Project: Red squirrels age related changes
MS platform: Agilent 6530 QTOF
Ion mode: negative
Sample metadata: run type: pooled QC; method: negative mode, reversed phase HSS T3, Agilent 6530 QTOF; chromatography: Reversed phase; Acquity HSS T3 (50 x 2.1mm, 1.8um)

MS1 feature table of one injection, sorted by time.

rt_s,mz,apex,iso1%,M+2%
1361,777.449,1.6e3,-,-
1361,937.590,1.4e3,-,-
1361,355.285,2.6e3,37,-
1361,747.558,1.3e3,-,-
1362,437.330,2.0e3,-,-
1362,605.439,1.5e3,-,-
1362,287.223,1.9e3,-,-
1362,255.231,1.3e3,-,-
1363,587.507,3.1e3,47,-
1363,764.573,2.9e3,-,-
1363,483.313,2.8e3,-,-
1363,309.205,2.6e3,-,-
1363,573.489,2.0e3,-,-
1363,291.233,1.9e3,-,-
1363,659.507,5.3e3,48,23
1363,548.298,3.7e3,36,-
1364,967.634,6.1e3,-,-
1364,476.188,3.9e3,-,-
1364,626.323,3.5e3,-,-
1364,965.615,1.9e3,-,-
1364,943.635,8.4e3,84,76
1364,653.454,8.3e3,47,18
1364,690.398,5.3e3,-,-
1364,403.158,5.2e3,-,-
1364,299.259,5.1e3,-,-
1364,734.421,4.7e3,67,-
1364,969.646,4.2e3,-,-
1364,685.403,3.7e3,-,-
1364,483.302,3.4e3,30,-
1364,404.159,2.7e3,-,-
1364,724.404,2.5e3,62,-
1364,967.004,1.9e3,-,-
1364,490.164,1.5e3,-,-
1364,426.300,1.3e3,-,-
1365,870.583,7.8e3,52,17
1365,361.195,6.8e3,-,-
1365,422.133,3.7e3,-,-
1365,373.234,1.7e3,-,-
1365,692.409,1.3e3,-,-
1365,603.432,1.3e3,-,-
1365,466.167,7.0e3,34,-
1365,453.345,4.9e3,-,-
1365,673.443,4.8e3,46,-
1365,863.559,4.7e3,-,-
1365,455.328,3.4e3,-,-
1365,852.605,2.8e3,-,-
1365,907.673,2.6e3,-,-
1365,321.180,2.4e3,-,-
1365,491.346,2.1e3,-,-
1365,901.649,1.8e3,-,-
1365,806.398,1.8e3,-,-
1365,441.304,1.7e3,-,-
1365,975.668,1.4e3,-,-
1365,487.312,1.3e3,-,-
1366,661.399,7.5e3,-,-
1366,436.123,7.0e3,34,-
1366,700.399,6.0e3,70,26
1366,662.392,4.9e3,-,-
1366,663.396,4.6e3,54,31
1366,191.860,4.4e3,-,-
1366,877.658,4.3e3,58,-
1366,459.295,4.3e3,33,-
1366,193.857,3.8e3,-,-
1366,215.032,3.1e3,-,-
1366,179.056,3.0e3,-,-
1366,117.929,2.6e3,-,-
1366,641.408,2.3e3,-,-
1366,421.329,1.9e3,-,-
1366,682.390,1.9e3,67,-
1366,938.582,1.8e3,-,-
1366,976.680,1.7e3,58,42
1366,934.634,1.7e3,93,74
1366,585.366,1.7e3,-,-
1366,353.200,1.6e3,-,-
1366,736.390,1.6e3,-,-
1366,195.810,1.5e3,-,-
1366,597.156,1.5e3,-,-
1366,102.935,1.4e3,-,-
1366,988.652,1.3e3,68,-
1366,502.174,1.3e3,-,-
1366,293.182,1.3e3,-,-
1366,114.934,1.3e3,-,-
1366,740.517,1.3e3,-,-
1366,883.675,7.7e3,65,-
1366,443.315,5.8e3,30,-
1366,658.391,5.2e3,-,-
1366,442.154,4.5e3,32,41
1366,584.352,4.3e3,-,-
1366,659.397,3.9e3,36,-
1366,153.868,3.6e3,-,-
1366,396.142,3.5e3,-,-
1366,951.662,3.4e3,58,-
1366,424.152,3.3e3,-,-
1366,155.864,2.6e3,-,-
1366,455.241,2.6e3,-,-
1366,695.431,2.5e3,-,-
1366,963.621,2.3e3,83,69
1366,725.572,2.2e3,-,-
1366,414.131,2.0e3,-,-
1366,990.678,1.8e3,65,-
1366,586.353,1.7e3,-,-
1366,732.420,1.5e3,-,-
1366,450.171,1.5e3,-,-
1366,893.630,1.4e3,-,-
1366,754.418,1.3e3,56,-
1367,473.305,7.9e3,40,-
1367,409.186,3.6e3,-,-
1367,717.433,3.5e3,-,-
1367,640.403,3.4e3,-,-
1367,456.140,3.3e3,-,-
1367,639.419,3.2e3,-,-
1367,746.436,2.2e3,58,49
1367,750.400,2.1e3,61,78
1367,676.398,2.0e3,60,-
1367,684.421,1.9e3,-,-
1367,405.107,1.9e3,-,-
1367,407.173,1.7e3,-,-
1367,450.179,1.4e3,-,-
1367,672.428,1.4e3,-,-
1367,405.176,3.8e3,-,-
1367,694.428,3.7e3,66,-
1367,708.436,3.6e3,60,-
1367,433.169,2.3e3,-,-
1367,707.405,1.5e3,-,-
1368,816.611,6.9e3,56,18
1368,651.373,3.7e3,54,62
1368,394.182,2.0e3,-,-
1368,654.338,1.6e3,-,-
1368,473.165,1.4e3,-,-
1368,431.183,1.3e3,-,-
1368,407.106,2.2e3,-,-
1368,313.235,1.9e3,-,-
1368,367.160,1.5e3,-,-
1368,627.399,1.4e3,-,-
1369,829.653,6.7e3,-,-
1369,831.654,3.2e3,38,-
1369,674.423,3.0e3,62,-
1369,419.135,2.8e3,-,-
1369,335.220,2.5e3,-,-
1369,483.195,2.3e3,-,-
1369,925.633,1.9e3,75,-
1369,477.180,1.5e3,-,-
1369,454.186,1.5e3,-,-
1369,446.211,1.3e3,-,-
1369,427.164,6.8e3,-,-
1369,408.161,4.5e3,-,-
1369,417.138,3.7e3,-,-
1369,987.677,1.6e3,-,-
1369,591.462,1.3e3,-,-
1369,599.508,1.3e3,-,-
1370,369.298,7.9e3,-,-
1370,532.304,5.1e3,32,-
1370,429.163,3.3e3,-,-
1370,542.337,2.4e3,-,-
1370,522.274,2.1e3,-,-
1370,440.186,1.8e3,-,-
1370,481.324,1.7e3,-,-
1370,692.442,1.6e3,-,-
1370,564.242,1.3e3,-,-
1370,467.318,4.4e3,36,-
1370,668.323,2.2e3,-,-
1370,982.710,2.0e3,-,-
1370,398.233,1.5e3,-,-
1370,415.320,1.3e3,-,-
1371,494.326,6.7e3,36,-
1371,299.259,6.0e3,23,-
1371,718.358,3.3e3,-,-
1371,640.341,3.1e3,-,-
1371,508.275,2.8e3,-,-
1371,735.404,1.9e3,-,-
1371,522.352,1.8e3,-,-
1371,496.340,1.8e3,-,-
1371,192.929,1.7e3,-,-
1371,540.330,1.5e3,-,-
1371,231.932,1.4e3,-,-
1371,662.418,3.7e3,-,-
1372,557.453,2.0e3,-,-
1372,618.396,2.0e3,-,-
1372,848.653,4.4e3,73,-
1372,684.441,4.0e3,-,-
1372,624.432,2.1e3,-,-
1372,362.282,1.3e3,-,-
1373,534.320,7.2e3,39,-
1373,418.156,5.9e3,36,40
1373,652.408,5.6e3,-,-
1373,823.632,5.2e3,58,57
1373,442.168,5.0e3,-,-
1373,637.521,4.7e3,-,-
1373,873.646,4.6e3,63,40
1373,432.139,4.4e3,-,-
1373,670.428,4.4e3,50,-
1373,610.394,4.3e3,-,-
1373,811.676,4.1e3,60,-
1373,663.413,4.0e3,-,-
1373,653.400,3.8e3,42,-
1373,863.575,3.7e3,39,-
1373,531.348,3.6e3,-,-
1373,611.396,3.1e3,-,-
1373,372.142,2.7e3,-,-
1373,544.354,2.6e3,48,44
1373,722.437,2.4e3,64,60
1373,603.371,2.4e3,35,-
1373,591.433,2.4e3,-,-
1373,434.140,2.3e3,-,-
1373,879.665,2.3e3,-,-
1373,805.660,2.3e3,-,-
1373,443.163,2.2e3,38,-
1373,622.374,2.1e3,-,-
1373,353.181,2.1e3,-,-
1373,431.193,2.0e3,-,-
1373,653.533,1.9e3,-,-
1373,720.435,1.9e3,-,-
1373,409.168,1.9e3,-,-
1373,778.584,1.8e3,-,-
1373,832.602,1.8e3,-,-
1373,370.182,1.7e3,-,-
1373,661.408,1.7e3,-,-
1373,381.106,1.7e3,-,-
1373,706.416,1.6e3,-,-
1373,311.326,1.6e3,-,-
1373,524.292,1.5e3,-,-
1373,941.636,1.5e3,-,-
1373,629.406,1.5e3,-,-
1373,414.199,1.4e3,-,-
1373,681.387,1.4e3,-,-
1373,612.391,1.3e3,-,-
1373,422.156,1.3e3,-,-
1373,374.232,8.4e3,-,-
1373,688.437,7.8e3,56,27
1373,424.148,7.1e3,29,-
1373,416.078,6.3e3,-,-
1373,418.073,6.0e3,-,-
1373,657.486,5.6e3,-,-
1373,412.126,4.8e3,-,-
1373,608.469,4.8e3,36,-
1373,613.401,4.8e3,38,52
1373,675.513,4.7e3,-,-
1373,764.612,4.4e3,-,-
1373,191.860,4.0e3,-,-
1373,515.352,4.0e3,-,-
1373,400.158,4.0e3,43,-
1373,479.373,3.6e3,-,-
1373,633.482,3.6e3,46,-
1373,153.869,3.2e3,-,-
1373,193.857,3.1e3,-,-
1373,459.194,3.0e3,33,-
1373,661.522,2.9e3,-,-
1373,923.664,2.6e3,58,-
1373,898.667,2.6e3,74,-
1373,441.234,2.5e3,-,-
1373,947.658,2.3e3,73,-
1373,483.305,2.3e3,-,-
1373,702.417,1.8e3,-,-
1373,641.428,1.8e3,-,-
1373,660.410,1.7e3,-,-
1373,897.647,1.7e3,-,-
1373,509.318,1.7e3,-,-
1373,738.441,1.6e3,-,-
1373,517.351,1.5e3,-,-
1373,469.335,1.5e3,-,-
1373,485.311,1.5e3,-,-
1373,504.173,1.5e3,-,-
1373,929.676,1.5e3,-,-
1373,762.445,1.4e3,-,-
1373,686.439,1.4e3,-,-
1373,666.421,1.4e3,-,-
1373,678.405,1.4e3,-,-
1373,339.186,1.3e3,-,-
1373,488.159,1.3e3,-,-
1374,363.208,6.9e3,25,-
1374,387.208,6.9e3,-,-
1374,429.185,6.6e3,44,34
1374,405.171,6.1e3,41,16
1374,668.411,6.0e3,-,-
1374,669.426,5.8e3,-,-
1374,385.189,3.8e3,-,-
1374,448.149,3.6e3,-,-
1374,713.438,3.0e3,-,-
1374,389.206,2.9e3,-,-
1374,726.407,2.7e3,69,-
1374,685.444,2.6e3,-,-
1374,718.429,2.5e3,-,-
1374,449.159,2.3e3,-,-
1374,478.203,2.2e3,-,-
1374,719.440,2.2e3,-,-
1374,734.453,1.9e3,-,-
1374,465.221,1.8e3,-,-
1374,499.358,1.7e3,-,-
1374,737.423,1.7e3,-,-
1374,665.420,1.6e3,-,-
1374,464.179,1.6e3,-,-
1374,492.170,1.5e3,-,-
1374,736.419,1.5e3,-,-
1374,455.191,1.5e3,-,-
1374,503.197,1.4e3,-,-
1374,729.399,1.4e3,-,-
1374,743.447,1.4e3,-,-
1374,742.447,1.4e3,-,-
1374,735.434,1.3e3,-,-
1374,817.622,1.2e3,-,-
1374,659.406,1.2e3,-,-
1374,596.403,7.5e3,-,-
1374,599.360,4.4e3,34,-
1374,598.368,3.4e3,-,-
1374,451.168,1.5e3,-,-
1375,383.106,2.2e3,-,-
1375,445.200,1.6e3,-,-
1375,384.163,5.0e3,-,-
1375,393.138,4.1e3,-,-
1375,395.135,2.8e3,-,-
1375,407.316,2.5e3,-,-
1375,605.374,2.3e3,-,-
1375,478.329,1.5e3,-,-
1375,471.153,1.3e3,-,-
1376,492.357,1.4e3,-,-
1377,711.453,3.6e3,-,-
1377,396.199,2.0e3,-,-
1377,134.893,7.3e3,16,-
1377,407.193,5.9e3,28,-
1377,101.935,5.3e3,-,-
1377,398.157,5.1e3,36,-
1377,655.401,4.0e3,-,-
1377,715.445,3.1e3,50,-
1377,397.204,2.9e3,-,-
1377,485.211,2.7e3,-,-
1377,657.399,2.5e3,52,-
1377,804.613,2.4e3,-,-
1377,686.418,1.9e3,-,-
1377,677.468,1.5e3,-,-
1377,483.328,1.3e3,-,-
1377,789.448,1.2e3,-,-
1378,444.173,8.2e3,-,-
1378,337.152,8.0e3,17,-
1378,662.423,7.6e3,-,-
1378,191.860,6.8e3,-,-
1378,704.431,6.5e3,65,-
1378,957.709,6.2e3,78,-
1378,721.460,6.2e3,50,-
1378,193.857,6.1e3,-,-
1378,883.705,6.0e3,65,-
1378,458.154,5.6e3,34,46
1378,468.182,5.3e3,-,-
1378,951.693,5.2e3,63,27
1378,426.172,4.8e3,46,-
1378,215.032,4.8e3,-,-
1378,613.523,4.6e3,47,-
1378,411.202,4.5e3,-,-
1378,461.314,4.3e3,25,-
1378,643.445,4.2e3,-,-
1378,473.361,4.2e3,-,-
1378,644.438,4.1e3,-,-
1378,471.347,4.0e3,40,-
1378,313.171,4.0e3,-,-
1378,367.243,3.8e3,-,-
1378,446.171,3.6e3,29,53
1378,305.180,3.6e3,-,-
1378,355.267,3.6e3,-,-
1378,379.176,3.5e3,-,-
1378,447.347,3.4e3,34,-
1378,645.443,3.1e3,-,-
1378,407.122,3.1e3,31,93
1378,605.379,3.1e3,42,-
1378,843.636,3.0e3,-,-
1378,969.663,3.0e3,59,54
1378,684.419,2.9e3,-,-
1378,321.219,2.6e3,-,-
1378,118.925,2.6e3,-,-
1378,994.716,2.6e3,77,39
1378,589.448,2.6e3,34,-
1378,404.148,2.5e3,-,-
1378,98.939,2.4e3,-,-
1378,959.694,2.3e3,-,-
1378,694.439,2.2e3,-,-
1378,685.419,2.2e3,-,-
1378,145.925,2.1e3,-,-
1378,688.454,2.1e3,52,-
1378,727.606,2.1e3,73,-
1378,676.462,2.0e3,-,-
1378,753.411,2.0e3,-,-
1378,195.854,2.0e3,-,-
1378,940.681,1.8e3,94,56
1378,110.976,1.8e3,-,-
1378,411.345,1.8e3,-,-
1378,435.345,1.7e3,-,-
1378,293.180,1.6e3,-,-
1378,441.253,1.6e3,-,-
1378,423.347,1.5e3,-,-
1378,841.618,1.4e3,-,-
1378,669.431,1.4e3,-,-
1378,525.378,1.4e3,-,-
1378,385.256,1.3e3,-,-
1378,114.934,1.3e3,-,-
1378,221.901,1.3e3,-,-
1378,600.358,1.3e3,-,-
1378,926.704,7.4e3,70,31
1378,665.430,7.2e3,48,49
1378,905.827,7.0e3,62,-
1378,669.578,6.2e3,44,-
1378,663.427,5.4e3,-,-
1378,680.429,3.1e3,56,59
